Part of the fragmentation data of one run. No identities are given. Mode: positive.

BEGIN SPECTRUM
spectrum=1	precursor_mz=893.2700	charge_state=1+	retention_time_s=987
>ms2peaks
(280.994,51),(636.005,82),(771.922,38),(804.585,41),(808.045,100),(808.755,39),(832.539,47),(857.888,52)
(874.724,81),(875.699,62)
END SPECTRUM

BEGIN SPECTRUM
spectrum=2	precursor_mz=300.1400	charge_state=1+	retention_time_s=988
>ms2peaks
(135.006,32),(169.997,10),(187.150,10),(239.941,21),(244.862,39),(253.239,11),(254.251,23),(258.178,14)
(282.240,48),(283.174,100)
END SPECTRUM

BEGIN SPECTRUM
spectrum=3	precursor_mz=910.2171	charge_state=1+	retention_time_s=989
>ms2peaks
(149.045,77),(266.995,40),(281.050,57),(285.007,37),(299.059,32),(341.015,47),(355.068,100),(400.984,94)
(415.037,75),(475.004,91)
END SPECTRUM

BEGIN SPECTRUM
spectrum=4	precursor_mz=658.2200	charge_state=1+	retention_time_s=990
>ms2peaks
(163.060,6),(237.079,100),(238.080,31),(239.076,43),(311.098,5),(312.099,2),(313.096,4)
END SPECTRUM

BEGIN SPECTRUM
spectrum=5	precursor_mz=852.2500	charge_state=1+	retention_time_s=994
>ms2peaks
(281.058,14),(342.980,12),(355.025,42),(356.063,20),(357.081,18),(371.107,12),(445.130,11),(505.070,20)
(816.492,18),(817.170,100)
END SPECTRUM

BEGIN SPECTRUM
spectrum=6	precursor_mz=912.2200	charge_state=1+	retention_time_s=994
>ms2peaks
(176.044,66),(189.083,78),(246.306,91),(276.725,68),(318.169,99),(341.007,100),(386.408,90),(485.863,92)
(655.701,79),(680.862,82)
END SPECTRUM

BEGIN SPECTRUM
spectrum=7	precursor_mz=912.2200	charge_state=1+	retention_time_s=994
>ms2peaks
(355.062,19),(429.081,20),(579.016,30),(580.170,32),(581.044,49),(639.131,50),(653.066,26),(654.123,26)
(655.163,100),(877.201,25)
END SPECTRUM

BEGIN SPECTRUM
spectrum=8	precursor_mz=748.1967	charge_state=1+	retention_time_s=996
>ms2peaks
(149.045,26),(223.064,60),(225.043,27),(281.051,68),(285.010,30),(299.062,47),(341.018,25),(355.070,100)
(415.037,19),(460.951,29)
END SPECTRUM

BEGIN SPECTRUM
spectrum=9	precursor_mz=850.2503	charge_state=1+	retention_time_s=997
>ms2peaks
(281.005,18),(355.086,89),(371.014,37),(429.123,17),(445.171,37),(503.067,29),(577.262,21),(799.147,11)
(814.556,21),(815.180,100)
END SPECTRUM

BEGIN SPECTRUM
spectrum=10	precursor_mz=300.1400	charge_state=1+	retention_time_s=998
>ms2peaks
(106.024,13),(107.124,6),(153.088,9),(167.975,18),(207.996,8),(214.933,11),(256.193,9),(264.004,13)
(265.286,30),(283.247,100)
END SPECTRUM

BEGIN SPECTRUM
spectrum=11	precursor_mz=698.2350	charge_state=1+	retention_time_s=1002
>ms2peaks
(221.084,10),(223.064,9),(225.043,4),(239.095,3),(266.999,3),(281.051,17),(285.010,5),(299.062,12)
(355.070,100),(415.037,4)
END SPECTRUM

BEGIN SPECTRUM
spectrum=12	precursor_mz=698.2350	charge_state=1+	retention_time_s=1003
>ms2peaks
(281.044,16),(297.073,12),(299.034,7),(355.051,100),(355.870,5),(357.029,8),(371.061,10),(372.929,6)
(577.020,65),(594.884,22)
END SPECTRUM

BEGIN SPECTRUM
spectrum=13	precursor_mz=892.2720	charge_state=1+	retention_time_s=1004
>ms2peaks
(563.127,60),(564.166,42),(786.204,51),(808.082,100),(808.790,80),(832.677,38),(857.738,44),(858.614,38)
(874.899,61),(875.630,75)
END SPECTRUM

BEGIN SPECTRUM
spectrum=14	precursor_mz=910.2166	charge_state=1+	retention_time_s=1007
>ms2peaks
(340.970,8),(354.971,32),(371.107,15),(415.036,8),(428.956,43),(504.988,16),(637.025,30),(652.990,100)
(727.048,21),(875.024,25)
END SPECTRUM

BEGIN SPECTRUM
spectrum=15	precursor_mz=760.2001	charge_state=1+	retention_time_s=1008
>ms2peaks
(223.064,24),(225.043,13),(266.999,17),(281.051,29),(285.010,26),(299.061,21),(341.017,29),(355.070,100)
(359.028,20),(429.088,10)
END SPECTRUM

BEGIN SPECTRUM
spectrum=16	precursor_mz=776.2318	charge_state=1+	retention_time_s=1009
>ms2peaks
(149.045,19),(223.064,28),(266.999,16),(281.051,44),(285.010,27),(299.062,31),(341.017,45),(355.070,100)
(359.029,31),(415.036,15)
END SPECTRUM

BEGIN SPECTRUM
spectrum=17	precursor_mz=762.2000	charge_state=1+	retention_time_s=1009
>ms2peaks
(223.064,35),(281.051,36),(285.009,36),(287.007,22),(299.061,29),(341.017,29),(343.015,23),(355.070,100)
(356.070,46),(357.067,86)
END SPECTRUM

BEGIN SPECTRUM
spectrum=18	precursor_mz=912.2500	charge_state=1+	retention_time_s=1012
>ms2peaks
(280.982,25),(340.966,28),(343.062,23),(354.969,81),(356.094,38),(357.099,39),(429.101,93),(429.996,78)
(430.959,100),(876.848,40)
END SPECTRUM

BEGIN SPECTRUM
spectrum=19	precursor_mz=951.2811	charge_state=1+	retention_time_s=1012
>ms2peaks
(231.064,16),(777.638,17),(842.098,28),(865.883,62),(891.558,16),(898.438,18),(908.145,14),(913.093,23)
(915.596,29),(933.691,100)
END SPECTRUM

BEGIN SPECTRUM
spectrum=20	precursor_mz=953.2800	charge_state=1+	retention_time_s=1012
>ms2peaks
(498.438,48),(629.404,67),(817.097,85),(825.817,51),(843.462,99),(868.290,100),(890.503,75),(891.501,45)
(893.266,89),(935.934,46)
END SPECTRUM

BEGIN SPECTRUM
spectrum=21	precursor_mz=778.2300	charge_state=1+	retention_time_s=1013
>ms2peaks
(281.027,23),(283.006,16),(429.081,19),(430.076,17),(431.035,32),(502.977,36),(504.086,34),(505.040,100)
(729.163,42),(743.089,24)
END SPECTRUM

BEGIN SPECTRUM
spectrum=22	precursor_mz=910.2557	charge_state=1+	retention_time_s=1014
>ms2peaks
(149.045,21),(223.063,12),(266.999,18),(281.051,41),(283.017,20),(285.010,39),(299.061,24),(341.018,48)
(355.070,100),(359.028,30)
END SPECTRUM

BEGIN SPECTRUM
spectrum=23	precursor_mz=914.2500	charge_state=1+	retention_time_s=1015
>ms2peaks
(355.139,36),(356.032,30),(357.035,61),(358.131,30),(428.997,58),(430.078,57),(431.056,100),(432.123,49)
(433.162,55),(879.147,67)
END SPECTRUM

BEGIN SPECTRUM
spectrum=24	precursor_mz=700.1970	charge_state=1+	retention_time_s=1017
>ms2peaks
(223.064,80),(225.043,26),(266.999,11),(281.051,71),(285.009,21),(299.061,43),(341.017,11),(355.069,100)
(369.085,37),(443.104,14)
END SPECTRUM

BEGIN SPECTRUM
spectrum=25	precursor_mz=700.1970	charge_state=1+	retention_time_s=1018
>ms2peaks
(266.958,4),(284.978,3),(354.971,56),(369.017,66),(370.999,100),(387.022,5),(443.128,8),(445.005,9)
(460.990,3),(682.822,9)
END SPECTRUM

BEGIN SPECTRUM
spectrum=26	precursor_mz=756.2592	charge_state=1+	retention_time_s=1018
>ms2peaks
(149.044,15),(207.032,36),(221.084,11),(225.043,100),(237.079,45),(238.079,14),(277.110,54),(281.052,16)
(341.018,22),(355.070,41)
END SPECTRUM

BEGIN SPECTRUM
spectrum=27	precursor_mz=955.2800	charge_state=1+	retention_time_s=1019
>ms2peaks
(778.385,19),(785.583,21),(819.379,20),(867.612,49),(870.284,100),(895.255,45),(909.122,19),(914.500,33)
(936.702,23),(937.643,26)
END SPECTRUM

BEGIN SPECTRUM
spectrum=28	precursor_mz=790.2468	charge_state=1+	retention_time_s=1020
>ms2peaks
(149.045,16),(223.063,14),(237.079,66),(266.998,13),(281.051,36),(285.010,25),(299.062,22),(341.017,43)
(355.070,100),(359.028,30)
END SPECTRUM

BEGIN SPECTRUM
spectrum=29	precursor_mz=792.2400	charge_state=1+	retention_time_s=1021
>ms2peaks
(149.045,27),(237.079,88),(239.076,28),(281.052,42),(341.017,39),(343.016,37),(355.070,100),(356.070,51)
(357.067,73),(359.028,36)
END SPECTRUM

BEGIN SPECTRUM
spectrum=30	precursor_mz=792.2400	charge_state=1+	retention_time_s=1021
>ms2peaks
(371.035,16),(429.031,21),(430.047,16),(431.022,30),(503.042,34),(504.048,22),(505.036,60),(742.006,17)
(743.076,100),(757.100,36)
END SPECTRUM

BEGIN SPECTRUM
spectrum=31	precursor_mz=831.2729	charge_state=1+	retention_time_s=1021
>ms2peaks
(519.268,30),(600.276,31),(657.564,28),(683.428,100),(711.641,44),(731.706,26),(745.923,36),(771.445,56)
(812.776,92),(813.783,45)
END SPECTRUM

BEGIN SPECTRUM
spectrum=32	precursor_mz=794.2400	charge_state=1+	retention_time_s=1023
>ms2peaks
(283.003,21),(357.028,20),(431.082,27),(433.072,20),(505.041,47),(506.131,39),(507.025,47),(744.373,36)
(745.186,100),(759.106,54)
END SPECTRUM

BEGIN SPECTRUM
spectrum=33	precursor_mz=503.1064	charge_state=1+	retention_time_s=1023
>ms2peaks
(147.066,34),(149.045,98),(221.084,25),(281.051,100),(299.062,67),(326.966,28),(341.018,25),(344.976,36)
(359.029,16),(415.036,55)
END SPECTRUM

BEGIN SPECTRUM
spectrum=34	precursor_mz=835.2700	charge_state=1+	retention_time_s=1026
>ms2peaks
(357.095,27),(491.278,25),(573.875,22),(589.563,31),(646.800,36),(703.615,26),(750.027,26),(751.035,36)
(753.024,29),(818.589,100)
END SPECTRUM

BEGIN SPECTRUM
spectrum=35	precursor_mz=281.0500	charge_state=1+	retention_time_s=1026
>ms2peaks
(149.035,14),(165.134,16),(193.155,13),(206.147,33),(207.073,46),(221.130,12),(223.252,15),(235.045,24)
(245.225,28),(263.190,100)
END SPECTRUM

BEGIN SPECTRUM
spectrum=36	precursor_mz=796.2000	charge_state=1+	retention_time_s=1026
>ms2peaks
(375.146,14),(432.069,24),(433.069,18),(505.066,14),(506.060,15),(507.082,50),(508.142,24),(509.110,26)
(746.948,100),(761.013,36)
END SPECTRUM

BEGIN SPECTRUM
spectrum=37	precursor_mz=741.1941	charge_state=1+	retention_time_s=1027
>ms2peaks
(579.115,36),(655.978,38),(656.963,28),(678.571,19),(681.542,27),(707.497,19),(722.571,40),(723.573,100)
(724.569,30),(726.916,21)
END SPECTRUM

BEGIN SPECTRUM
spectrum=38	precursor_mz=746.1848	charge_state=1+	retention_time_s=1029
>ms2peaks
(223.064,36),(225.043,18),(266.999,16),(281.051,46),(285.010,29),(299.062,29),(341.018,21),(355.070,100)
(359.028,14),(400.984,12)
END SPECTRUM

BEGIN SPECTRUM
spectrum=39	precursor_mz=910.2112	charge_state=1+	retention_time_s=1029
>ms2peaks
(149.045,98),(221.085,87),(281.051,87),(285.009,54),(299.062,53),(341.017,80),(355.070,100),(400.985,74)
(460.952,59),(475.003,88)
END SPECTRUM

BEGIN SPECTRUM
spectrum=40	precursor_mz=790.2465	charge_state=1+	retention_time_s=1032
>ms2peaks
(223.063,13),(237.079,74),(266.999,12),(281.051,39),(285.009,28),(299.061,26),(341.018,50),(355.070,100)
(359.029,36),(429.089,13)
END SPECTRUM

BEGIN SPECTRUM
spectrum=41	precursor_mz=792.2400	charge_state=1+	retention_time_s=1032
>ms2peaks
(280.948,18),(371.085,12),(429.063,19),(430.146,15),(431.062,20),(502.978,20),(504.006,22),(505.026,47)
(742.940,100),(757.070,31)
END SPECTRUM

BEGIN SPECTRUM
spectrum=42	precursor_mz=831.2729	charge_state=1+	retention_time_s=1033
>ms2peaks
(398.146,21),(613.588,18),(701.476,31),(713.415,31),(746.245,100),(771.182,58),(772.978,20),(806.850,21)
(812.659,18),(813.501,35)
END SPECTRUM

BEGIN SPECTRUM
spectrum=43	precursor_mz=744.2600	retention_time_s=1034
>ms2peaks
(225.043,46),(281.051,26),(341.018,40),(355.069,100),(356.074,18),(357.067,26),(359.028,22),(371.100,15)
(429.087,39),(431.085,18)
END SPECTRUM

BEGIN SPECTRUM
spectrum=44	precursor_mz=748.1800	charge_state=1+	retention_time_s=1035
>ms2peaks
(223.064,63),(225.044,32),(281.051,62),(282.052,22),(283.048,28),(285.010,42),(299.061,41),(355.070,88)
(356.071,54),(357.067,100)
END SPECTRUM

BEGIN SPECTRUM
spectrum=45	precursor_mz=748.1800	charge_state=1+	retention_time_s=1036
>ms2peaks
(266.947,18),(354.998,84),(356.026,46),(357.001,100),(371.091,49),(372.038,32),(373.119,53),(416.955,20)
(431.025,25),(671.070,17)
END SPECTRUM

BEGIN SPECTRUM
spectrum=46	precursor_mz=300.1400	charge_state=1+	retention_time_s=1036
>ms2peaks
(137.021,20),(168.216,22),(239.280,35),(240.102,29),(241.003,15),(251.161,16),(258.250,18),(259.045,15)
(282.249,80),(283.155,100)
END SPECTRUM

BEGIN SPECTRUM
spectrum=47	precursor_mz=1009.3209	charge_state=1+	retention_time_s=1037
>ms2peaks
(311.139,37),(577.415,47),(893.104,24),(921.393,27),(924.177,100),(947.743,28),(950.068,32),(978.306,21)
(991.474,97),(992.550,25)
END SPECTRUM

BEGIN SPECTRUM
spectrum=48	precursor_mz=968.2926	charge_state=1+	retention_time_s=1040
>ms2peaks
(340.931,37),(429.064,61),(639.191,55),(792.841,41),(881.761,39),(882.953,90),(883.610,51),(908.685,39)
(923.664,48),(950.729,100)
END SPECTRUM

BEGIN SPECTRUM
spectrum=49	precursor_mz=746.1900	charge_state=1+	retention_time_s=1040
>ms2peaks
(223.063,49),(225.043,28),(266.999,19),(281.051,60),(285.009,37),(299.061,38),(341.018,20),(355.070,100)
(359.029,14),(400.984,17)
END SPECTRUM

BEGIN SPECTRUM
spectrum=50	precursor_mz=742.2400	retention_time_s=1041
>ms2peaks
(207.032,49),(225.043,100),(263.094,48),(281.051,48),(299.062,35),(341.017,35),(355.069,78),(359.029,19)
(429.089,38),(656.977,16)
END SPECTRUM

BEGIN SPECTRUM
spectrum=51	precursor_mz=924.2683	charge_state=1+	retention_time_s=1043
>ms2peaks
(149.045,16),(225.042,13),(266.999,17),(281.051,35),(285.010,34),(299.062,20),(341.017,51),(355.069,100)
(359.028,32),(429.088,13)
END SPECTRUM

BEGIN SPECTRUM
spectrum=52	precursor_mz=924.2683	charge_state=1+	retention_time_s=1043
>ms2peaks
(281.051,11),(341.031,16),(355.068,62),(371.059,27),(429.062,96),(445.078,26),(503.053,13),(519.065,9)
(651.102,7),(889.026,100)
END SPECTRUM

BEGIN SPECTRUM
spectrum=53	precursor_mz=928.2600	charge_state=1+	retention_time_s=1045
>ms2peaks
(355.059,17),(356.034,17),(357.043,24),(373.135,18),(429.056,25),(430.127,21),(431.059,50),(432.162,18)
(892.019,24),(893.106,100)
END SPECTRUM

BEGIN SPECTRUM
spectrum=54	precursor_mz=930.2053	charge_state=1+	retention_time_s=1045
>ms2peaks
(930.293,100)
END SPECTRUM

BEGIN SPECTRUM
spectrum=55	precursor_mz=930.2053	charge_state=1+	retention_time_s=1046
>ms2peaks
(356.164,1),(357.067,1),(358.074,1),(431.045,1),(432.052,1),(433.116,1),(434.173,1),(894.495,1)
(895.153,5),(930.216,100)
END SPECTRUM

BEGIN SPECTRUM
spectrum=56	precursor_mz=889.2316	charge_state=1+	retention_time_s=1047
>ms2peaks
(266.924,10),(280.927,8),(340.931,16),(355.003,53),(429.065,100),(503.115,8),(845.185,7),(870.924,7)
(872.288,17),(873.128,8)
END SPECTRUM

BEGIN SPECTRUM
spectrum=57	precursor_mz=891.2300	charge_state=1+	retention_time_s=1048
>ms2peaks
(342.126,8),(355.134,22),(356.136,15),(357.018,15),(411.663,10),(429.199,42),(430.022,10),(431.064,40)
(856.201,100),(875.089,11)
END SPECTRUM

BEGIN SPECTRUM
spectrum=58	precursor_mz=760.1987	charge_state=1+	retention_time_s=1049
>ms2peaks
(223.064,48),(225.043,18),(266.999,12),(281.051,47),(285.010,22),(299.062,31),(341.018,23),(355.070,100)
(359.029,16),(429.088,14)
END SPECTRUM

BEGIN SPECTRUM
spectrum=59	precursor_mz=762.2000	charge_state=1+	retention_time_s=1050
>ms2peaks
(223.064,67),(225.046,30),(281.051,67),(282.051,26),(283.049,30),(285.009,28),(299.061,41),(355.070,100)
(356.070,51),(357.067,91)
END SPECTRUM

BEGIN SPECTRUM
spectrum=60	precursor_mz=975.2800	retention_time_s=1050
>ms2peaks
(357.352,25),(654.046,25),(662.016,32),(797.736,40),(802.690,56),(889.476,30),(890.218,100),(914.679,29)
(939.155,61),(957.298,88)
END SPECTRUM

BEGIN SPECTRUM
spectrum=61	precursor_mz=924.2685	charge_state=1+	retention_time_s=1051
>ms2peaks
(149.045,14),(223.063,12),(266.999,19),(281.052,28),(285.009,34),(299.062,23),(341.018,45),(355.070,100)
(359.028,33),(429.087,14)
END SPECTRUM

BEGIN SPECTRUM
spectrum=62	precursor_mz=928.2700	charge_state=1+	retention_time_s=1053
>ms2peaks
(357.036,27),(373.077,18),(429.053,22),(430.045,16),(431.054,47),(432.074,21),(433.103,23),(891.693,18)
(892.578,26),(893.195,100)
END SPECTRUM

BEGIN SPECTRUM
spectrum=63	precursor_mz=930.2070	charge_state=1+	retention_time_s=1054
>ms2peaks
(896.165,100)
END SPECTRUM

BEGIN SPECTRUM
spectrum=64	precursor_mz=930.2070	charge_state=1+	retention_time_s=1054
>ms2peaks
(357.044,14),(359.043,15),(374.073,14),(431.100,28),(432.074,27),(433.081,30),(435.050,16),(446.999,14)
(449.000,14),(895.136,100)
END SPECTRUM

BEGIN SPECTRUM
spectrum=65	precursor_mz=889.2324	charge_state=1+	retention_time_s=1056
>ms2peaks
(352.685,20),(387.065,23),(753.445,33),(799.620,19),(803.968,84),(826.262,35),(829.178,62),(831.153,24)
(870.653,57),(871.594,100)
END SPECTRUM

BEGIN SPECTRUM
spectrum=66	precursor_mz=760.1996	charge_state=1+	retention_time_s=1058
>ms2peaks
(223.064,46),(225.043,15),(266.999,12),(281.051,46),(285.010,22),(299.062,29),(341.018,24),(355.070,100)
(359.029,16),(429.088,13)
END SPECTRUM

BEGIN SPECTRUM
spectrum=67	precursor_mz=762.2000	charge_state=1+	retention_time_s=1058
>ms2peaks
(223.064,75),(225.047,25),(281.051,61),(283.048,30),(285.010,29),(299.061,35),(341.018,23),(355.070,100)
(356.070,51),(357.067,87)
END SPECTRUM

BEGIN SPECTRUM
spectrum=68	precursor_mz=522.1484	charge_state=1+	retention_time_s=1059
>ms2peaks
(147.066,14),(149.045,42),(221.084,13),(281.051,100),(299.061,62),(326.966,11),(341.017,13),(344.976,14)
(359.028,9),(415.037,43)
END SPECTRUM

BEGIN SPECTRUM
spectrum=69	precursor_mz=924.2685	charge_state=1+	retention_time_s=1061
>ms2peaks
(149.044,17),(223.064,13),(225.042,13),(266.999,13),(281.051,31),(285.008,28),(299.063,22),(341.018,46)
(355.070,100),(359.027,33)
END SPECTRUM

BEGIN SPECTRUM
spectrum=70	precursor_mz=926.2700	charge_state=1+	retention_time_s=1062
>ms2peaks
(354.992,26),(355.992,13),(357.076,28),(371.036,14),(372.095,13),(428.974,53),(430.038,32),(431.003,44)
(890.300,27),(891.081,100)
END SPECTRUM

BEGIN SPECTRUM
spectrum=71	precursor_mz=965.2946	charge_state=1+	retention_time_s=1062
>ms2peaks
(266.933,11),(337.056,33),(338.045,20),(560.165,20),(707.139,15),(708.104,44),(880.283,23),(930.032,100)
(946.702,13),(947.633,48)
END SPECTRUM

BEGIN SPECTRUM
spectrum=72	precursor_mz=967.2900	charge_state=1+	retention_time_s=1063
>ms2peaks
(337.278,27),(374.262,21),(767.526,21),(832.179,20),(853.360,21),(882.642,21),(906.556,26),(932.290,100)
(949.692,62),(950.733,46)
END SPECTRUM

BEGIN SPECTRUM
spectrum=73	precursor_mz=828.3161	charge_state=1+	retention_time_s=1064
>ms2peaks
(340.963,7),(355.067,15),(429.061,100),(445.195,10),(650.844,7),(664.773,4),(665.842,8),(667.023,60)
END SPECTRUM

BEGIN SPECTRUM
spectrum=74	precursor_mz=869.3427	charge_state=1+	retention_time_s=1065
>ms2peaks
(443.214,42),(477.707,27),(658.571,28),(784.257,80),(811.366,27),(823.510,24),(825.505,27),(850.900,55)
(851.721,100),(852.641,35)
END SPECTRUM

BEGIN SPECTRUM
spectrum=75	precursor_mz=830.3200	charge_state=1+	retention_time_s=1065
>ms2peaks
(429.038,53),(430.139,44),(431.024,93),(446.068,6),(613.944,6),(652.225,10),(668.003,25),(669.050,100)
(744.892,8),(770.597,9)
END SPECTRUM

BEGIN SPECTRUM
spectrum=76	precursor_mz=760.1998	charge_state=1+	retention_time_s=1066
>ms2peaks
(223.064,43),(225.043,16),(266.999,12),(281.051,49),(285.010,24),(299.062,30),(341.018,18),(355.070,100)
(359.028,12),(429.088,13)
END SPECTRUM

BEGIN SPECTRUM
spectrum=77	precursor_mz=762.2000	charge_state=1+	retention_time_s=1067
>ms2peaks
(223.064,69),(225.045,28),(281.051,61),(282.051,22),(283.049,26),(285.009,30),(299.061,37),(355.070,100)
(356.070,55),(357.067,91)
END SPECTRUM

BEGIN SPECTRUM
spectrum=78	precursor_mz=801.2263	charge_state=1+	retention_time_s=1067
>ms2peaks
(567.748,49),(715.916,48),(716.647,40),(741.380,62),(765.548,60),(767.380,39),(778.931,50),(781.751,45)
(782.982,70),(783.723,100)
END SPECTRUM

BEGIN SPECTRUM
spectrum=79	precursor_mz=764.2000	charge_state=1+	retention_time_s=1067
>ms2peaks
(223.064,42),(225.057,33),(281.051,36),(283.048,47),(301.059,28),(355.070,44),(356.070,44),(357.067,100)
(358.068,44),(359.064,35)
END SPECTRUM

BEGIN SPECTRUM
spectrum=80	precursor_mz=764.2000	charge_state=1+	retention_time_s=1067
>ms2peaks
(355.050,35),(356.033,38),(357.013,100),(358.024,36),(359.115,34),(371.036,35),(372.071,45),(373.040,87)
(374.034,40),(375.126,37)
END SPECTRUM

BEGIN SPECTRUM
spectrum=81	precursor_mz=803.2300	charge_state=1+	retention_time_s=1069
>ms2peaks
(441.200,43),(588.499,62),(663.011,46),(667.171,82),(671.515,41),(685.712,45),(687.449,61),(715.162,51)
(743.652,70),(785.661,100)
END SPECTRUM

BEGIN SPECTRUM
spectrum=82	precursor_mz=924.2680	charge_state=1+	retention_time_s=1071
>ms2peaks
(149.046,10),(225.044,9),(266.999,15),(281.052,24),(285.008,23),(299.061,22),(341.019,34),(355.070,100)
(359.029,22),(429.088,8)
END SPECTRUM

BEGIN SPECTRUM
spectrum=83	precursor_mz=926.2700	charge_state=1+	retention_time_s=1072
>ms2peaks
(354.964,39),(355.994,17),(357.000,28),(371.009,20),(429.008,40),(430.027,31),(430.999,40),(447.032,17)
(890.161,25),(891.088,100)
END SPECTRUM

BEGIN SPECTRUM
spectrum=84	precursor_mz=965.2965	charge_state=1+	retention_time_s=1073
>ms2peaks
(411.054,79),(412.221,32),(634.264,38),(880.110,52),(905.643,23),(906.788,27),(930.152,97),(946.328,29)
(947.584,100),(948.635,32)
END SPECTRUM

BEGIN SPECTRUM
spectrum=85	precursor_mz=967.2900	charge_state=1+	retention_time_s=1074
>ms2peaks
(413.066,29),(831.322,25),(882.203,50),(903.955,31),(923.337,17),(931.400,22),(932.246,57),(936.083,19)
(949.521,100),(950.638,45)
END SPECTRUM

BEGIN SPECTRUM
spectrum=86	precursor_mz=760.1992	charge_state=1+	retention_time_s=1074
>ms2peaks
(223.064,42),(225.043,16),(266.999,15),(281.051,50),(285.009,27),(299.061,33),(341.017,14),(355.070,100)
(359.029,9),(429.089,12)
END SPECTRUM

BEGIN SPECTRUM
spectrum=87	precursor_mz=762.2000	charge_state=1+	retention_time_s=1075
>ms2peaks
(223.064,73),(225.046,25),(281.051,61),(283.048,28),(285.010,35),(299.061,37),(301.060,24),(355.069,100)
(356.070,50),(357.068,87)
END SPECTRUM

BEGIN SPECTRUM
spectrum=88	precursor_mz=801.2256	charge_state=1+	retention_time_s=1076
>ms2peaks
(549.400,26),(562.992,22),(697.700,25),(716.029,42),(716.954,21),(741.427,70),(755.353,22),(782.642,51)
(783.404,100),(784.500,27)
END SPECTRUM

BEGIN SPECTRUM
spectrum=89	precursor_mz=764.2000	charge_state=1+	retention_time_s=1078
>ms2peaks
(223.063,44),(225.058,38),(281.050,32),(283.048,38),(301.058,31),(355.070,39),(356.071,41),(357.068,100)
(358.068,42),(359.067,30)
END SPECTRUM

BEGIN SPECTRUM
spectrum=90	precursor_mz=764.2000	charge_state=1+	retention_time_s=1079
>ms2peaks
(355.073,37),(356.080,34),(356.989,78),(358.006,38),(359.052,43),(372.055,39),(373.016,100),(374.052,43)
(375.014,39),(431.098,28)
END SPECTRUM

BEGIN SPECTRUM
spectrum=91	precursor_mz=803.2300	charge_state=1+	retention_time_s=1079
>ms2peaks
(413.317,98),(683.445,24),(718.112,93),(719.112,34),(742.998,47),(743.784,41),(744.812,29),(767.772,28)
(784.636,65),(785.568,100)
END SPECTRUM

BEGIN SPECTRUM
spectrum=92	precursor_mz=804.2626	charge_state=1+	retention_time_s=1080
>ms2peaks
(149.045,28),(281.051,44),(285.010,33),(299.061,31),(341.017,50),(342.018,45),(355.070,100),(356.070,81)
(359.029,38),(360.030,28)
END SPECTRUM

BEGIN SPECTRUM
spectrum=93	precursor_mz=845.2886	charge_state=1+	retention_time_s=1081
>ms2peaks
(655.418,31),(715.538,45),(749.820,42),(759.796,83),(784.742,39),(785.553,85),(787.454,36),(826.372,100)
(827.500,74),(828.477,33)
END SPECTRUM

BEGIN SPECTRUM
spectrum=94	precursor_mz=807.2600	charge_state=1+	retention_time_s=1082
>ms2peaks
(280.993,12),(430.035,15),(431.048,21),(432.030,18),(503.092,12),(504.055,32),(505.062,37),(506.057,52)
(742.995,26),(744.068,100)
END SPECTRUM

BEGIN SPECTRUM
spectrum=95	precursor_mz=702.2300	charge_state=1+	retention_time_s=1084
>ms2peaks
(223.064,26),(281.051,41),(285.010,29),(299.061,27),(341.016,21),(343.015,23),(355.070,80),(356.070,49)
(357.067,100),(361.026,17)
END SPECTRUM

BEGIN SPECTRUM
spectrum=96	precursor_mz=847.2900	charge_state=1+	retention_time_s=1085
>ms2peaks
(335.118,25),(521.350,21),(585.794,46),(677.320,28),(703.055,22),(761.985,80),(769.992,25),(787.827,25)
(806.519,36),(828.882,100)
END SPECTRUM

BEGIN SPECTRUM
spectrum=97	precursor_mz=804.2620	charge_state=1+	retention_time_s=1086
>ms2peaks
(149.045,17),(223.064,17),(266.999,14),(281.051,44),(285.009,27),(299.061,31),(341.017,47),(355.070,100)
(359.029,33),(429.088,13)
END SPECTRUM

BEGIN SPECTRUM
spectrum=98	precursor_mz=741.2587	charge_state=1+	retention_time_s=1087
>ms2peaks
(634.106,40),(656.085,100),(657.017,63),(669.251,43),(681.275,67),(683.143,86),(705.456,43),(722.518,73)
(723.367,93),(724.396,61)
END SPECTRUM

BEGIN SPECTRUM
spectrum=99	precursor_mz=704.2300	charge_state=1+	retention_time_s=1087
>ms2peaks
(357.127,76),(358.079,33),(371.020,39),(372.085,36),(373.038,100),(374.043,48),(375.025,66),(447.084,100)
(448.056,67),(449.111,97)
END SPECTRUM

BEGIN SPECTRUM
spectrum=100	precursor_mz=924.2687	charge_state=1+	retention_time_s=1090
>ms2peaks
(281.025,11),(340.994,14),(355.006,55),(370.957,31),(428.947,100),(444.984,26),(503.028,11),(519.060,10)
(650.886,11),(888.888,93)
END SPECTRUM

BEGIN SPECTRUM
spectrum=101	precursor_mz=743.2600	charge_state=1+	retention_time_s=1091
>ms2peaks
(472.847,23),(655.337,50),(657.435,23),(658.424,39),(683.518,35),(685.552,34),(708.426,18),(712.788,19)
(724.721,85),(725.563,100)
END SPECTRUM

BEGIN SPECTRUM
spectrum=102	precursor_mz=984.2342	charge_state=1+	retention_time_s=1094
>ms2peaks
(340.958,41),(489.017,41),(505.061,38),(563.077,83),(579.080,100),(636.961,57),(653.039,81),(711.109,65)
(899.099,53),(949.097,45)
END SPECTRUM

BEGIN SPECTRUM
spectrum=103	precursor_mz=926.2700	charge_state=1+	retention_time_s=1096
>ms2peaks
(340.969,15),(355.067,29),(355.991,18),(357.056,18),(371.028,18),(373.078,12),(428.976,46),(430.009,30)
(431.065,42),(891.034,100)
END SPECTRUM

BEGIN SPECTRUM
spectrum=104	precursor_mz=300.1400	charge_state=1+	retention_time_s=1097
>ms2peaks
(114.139,10),(142.876,10),(165.094,9),(214.903,18),(258.217,8),(265.270,19),(271.273,7),(282.178,31)
(283.169,100),(284.062,8)
END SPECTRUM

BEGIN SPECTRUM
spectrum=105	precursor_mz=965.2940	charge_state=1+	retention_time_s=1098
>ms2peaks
(781.263,13),(782.111,17),(880.147,8),(880.935,11),(905.442,13),(930.292,19),(946.649,9),(947.697,100)
(948.694,19),(955.719,10)
END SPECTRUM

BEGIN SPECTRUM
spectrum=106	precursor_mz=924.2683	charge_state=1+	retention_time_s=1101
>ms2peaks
(340.984,16),(355.034,57),(371.015,26),(429.023,100),(445.084,19),(503.080,12),(651.016,11),(887.590,10)
(889.003,94),(906.730,11)
END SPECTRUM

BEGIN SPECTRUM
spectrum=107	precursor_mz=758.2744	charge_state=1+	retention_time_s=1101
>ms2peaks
(149.045,13),(184.073,100),(221.085,8),(225.041,8),(281.051,25),(285.011,11),(299.061,15),(341.017,32)
(355.070,23),(359.028,15)
END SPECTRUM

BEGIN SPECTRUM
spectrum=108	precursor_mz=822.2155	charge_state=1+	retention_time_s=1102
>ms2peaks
(223.064,36),(225.043,26),(266.998,26),(281.051,64),(285.009,39),(299.061,37),(341.017,24),(355.069,100)
(359.028,20),(400.983,27)
END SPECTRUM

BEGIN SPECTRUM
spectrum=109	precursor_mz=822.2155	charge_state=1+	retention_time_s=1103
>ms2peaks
(266.916,24),(340.953,20),(354.970,75),(370.966,100),(414.958,35),(417.004,19),(445.072,22),(488.896,80)
(711.073,29),(727.053,40)
END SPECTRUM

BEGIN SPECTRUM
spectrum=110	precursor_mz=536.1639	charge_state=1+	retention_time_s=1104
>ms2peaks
(147.066,15),(149.045,48),(221.084,14),(223.064,10),(281.051,100),(299.062,64),(326.966,12),(341.018,16)
(344.976,16),(415.037,54)
END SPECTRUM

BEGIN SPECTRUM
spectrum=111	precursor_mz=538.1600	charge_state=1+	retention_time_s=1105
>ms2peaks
(147.066,26),(149.045,77),(151.041,22),(281.051,95),(282.051,41),(283.048,100),(299.061,61),(300.062,27)
(301.059,70),(417.035,93)
END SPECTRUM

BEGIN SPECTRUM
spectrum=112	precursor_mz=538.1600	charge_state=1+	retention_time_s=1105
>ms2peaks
(280.990,9),(281.990,4),(283.002,12),(298.921,2),(301.005,3),(504.148,4),(505.029,40),(520.997,100)
END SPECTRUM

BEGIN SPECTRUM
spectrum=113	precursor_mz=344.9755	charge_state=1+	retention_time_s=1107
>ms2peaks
(123.093,22),(213.166,69),(220.937,23),(257.240,29),(262.969,100),(299.186,45),(309.329,29),(327.233,78)
(327.953,27),(330.153,54)
END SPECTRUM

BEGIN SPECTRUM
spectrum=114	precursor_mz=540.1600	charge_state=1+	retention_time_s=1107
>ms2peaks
(149.045,52),(151.041,38),(281.051,27),(282.052,27),(283.048,100),(284.048,31),(285.046,37),(301.059,59)
(418.035,27),(419.032,70)
END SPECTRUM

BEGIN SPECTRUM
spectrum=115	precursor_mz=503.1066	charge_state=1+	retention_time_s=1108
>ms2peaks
(147.066,33),(149.045,100),(221.084,27),(281.051,96),(299.062,60),(326.966,31),(341.018,24),(344.976,38)
(359.029,16),(415.037,58)
END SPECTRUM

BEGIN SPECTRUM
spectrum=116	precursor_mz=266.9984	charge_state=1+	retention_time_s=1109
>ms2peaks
(105.887,83),(109.055,100),(186.162,74),(263.971,71)
END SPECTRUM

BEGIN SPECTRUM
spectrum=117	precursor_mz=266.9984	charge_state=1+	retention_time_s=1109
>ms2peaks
(99.092,15),(122.869,12),(169.186,20),(179.104,10),(191.203,29),(194.008,15),(225.198,10),(239.030,13)
(240.969,10),(249.216,100)
END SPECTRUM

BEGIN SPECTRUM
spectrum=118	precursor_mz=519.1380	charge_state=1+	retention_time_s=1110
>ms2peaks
(147.066,19),(149.045,58),(221.085,12),(281.051,100),(299.062,59),(326.966,18),(341.017,16),(344.976,23)
(359.029,10),(415.037,23)
END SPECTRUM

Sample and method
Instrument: LTQ Velos ETD
Run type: blank
Method: LC-MS/MS lipidomics, positive mode
Project: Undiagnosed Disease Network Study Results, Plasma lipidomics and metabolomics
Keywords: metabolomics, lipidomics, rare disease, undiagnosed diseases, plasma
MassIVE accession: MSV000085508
